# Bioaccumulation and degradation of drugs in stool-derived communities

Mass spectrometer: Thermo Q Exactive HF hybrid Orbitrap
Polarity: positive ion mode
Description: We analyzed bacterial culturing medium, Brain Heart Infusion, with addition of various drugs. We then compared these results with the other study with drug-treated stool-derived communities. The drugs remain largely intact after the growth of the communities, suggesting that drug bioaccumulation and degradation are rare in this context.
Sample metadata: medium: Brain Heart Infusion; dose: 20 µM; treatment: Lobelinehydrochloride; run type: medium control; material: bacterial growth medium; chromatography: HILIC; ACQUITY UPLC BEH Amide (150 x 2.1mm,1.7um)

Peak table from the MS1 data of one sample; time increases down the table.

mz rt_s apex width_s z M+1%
457.1963 138 2.9e6 2 - -
130.0652 138 2.8e6 3 - -
282.0486 138 2.8e6 3 - -
484.0436 138 2.4e6 2 - -
553.3344 138 2.4e6 4 - -
145.1084 138 2.2e6 2 - -
244.0927 138 1.6e6 3 - -
545.1179 138 1.4e6 2 - -
240.1453 138 1.0e6 2 - -
314.2075 138 7.5e5 2 - -
537.1539 138 7.1e5 2 - -
114.8929 138 1.8e6 3 - -
437.2162 138 1.6e6 3 - -
146.1652 138 1.2e6 6 - -
201.0888 138 1.1e6 4 - -
112.0508 138 1.1e6 2 - -
493.8823 138 9.3e5 2 - -
79.9902 138 7.9e5 3 - -
213.0772 138 6.8e5 2 - -
592.2931 138 6.5e5 3 - -
131.1179 139 4.1e6 2 - -
409.9205 139 3.4e6 2 - -
124.9227 139 2.4e6 2 - -
411.0485 139 2.2e6 2 - -
252.0456 139 2.2e6 3 - -
433.2446 139 2.0e6 3 - -
471.2004 139 1.7e6 3 - -
404.1347 139 1.4e6 4 - -
117.1024 139 1.1e6 2 - -
602.3663 139 7.9e5 3 - -
206.8859 139 3.3e6 2 - -
114.0915 139 1.8e6 7 - -
399.2601 139 1.8e6 7 1 31
377.9344 139 1.4e6 2 - -
488.0960 139 6.6e5 3 - -
365.1929 139 5.5e5 2 - -
377.0644 139 4.2e6 2 - -
375.9365 139 3.7e6 2 - -
173.1285 139 2.9e6 2 - -
132.5284 139 2.3e6 2 - -
131.6775 139 2.1e6 2 - -
293.9730 139 1.9e6 2 - -
459.8976 139 1.7e6 2 - -
427.2188 139 1.7e6 3 - -
302.1499 139 1.6e6 3 - -
465.1746 139 1.6e6 3 - -
292.8452 139 1.4e6 2 - -
249.1267 139 9.6e5 2 - -
75.0322 139 6.3e5 2 - -
265.1117 140 4.0e6 2 - -
345.1841 140 1.9e6 2 - -
524.3077 140 1.8e6 4 - -
301.0948 140 1.7e6 2 - -
87.0938 140 1.3e6 2 - -
294.2273 140 7.1e5 2 - -
442.2660 140 7.1e5 3 - -
441.2337 140 6.0e5 2 - -
209.1284 140 2.8e6 2 - -
242.1611 140 1.9e6 2 - -
195.1605 140 1.7e6 2 - -
431.2320 140 1.3e6 3 - -
227.1521 140 9.6e5 2 - -
469.1882 141 9.3e5 2 - -
548.3067 141 9.0e5 3 - -
334.1793 141 8.8e5 2 - -
295.1652 141 2.7e6 4 1 19
305.0664 141 1.7e6 3 - -
300.0416 141 1.6e6 3 - -
359.2289 141 8.2e5 4 - -
196.0968 141 2.3e6 2 - -
360.1919 141 1.7e6 2 - -
368.1218 141 1.6e6 3 - -
332.2181 141 1.6e6 8 - -
230.1519 141 1.4e6 3 - -
550.7925 141 1.4e6 2 2 77
618.2592 141 1.4e6 2 1 37
124.0871 141 8.5e5 3 - -
70.0661 141 8.3e5 2 - -
292.1654 141 7.5e5 2 - -
327.1421 141 6.8e5 2 - -
589.3532 141 6.3e5 2 - -
607.3808 141 5.4e5 2 - -
114.0664 141 4.2e5 2 - -
233.0435 142 2.4e6 2 - -
132.0760 142 1.9e6 3 - -
711.3608 142 1.6e6 2 2 74
203.2231 142 1.4e6 3 - -
631.3451 142 1.0e6 2 - -
765.4857 142 8.1e5 2 - -
384.1893 142 7.8e5 2 - -
669.3011 142 7.5e5 2 - -
463.2552 142 5.5e5 2 - -
171.1129 142 5.0e5 3 - -
340.1632 142 4.2e6 2 - -
144.1018 142 3.2e6 2 - -
182.0812 142 2.7e6 2 - -
270.1562 142 1.6e6 2 - -
160.0968 142 1.5e6 2 - -
239.1137 142 1.2e6 3 - -
366.2019 142 8.5e5 2 - -
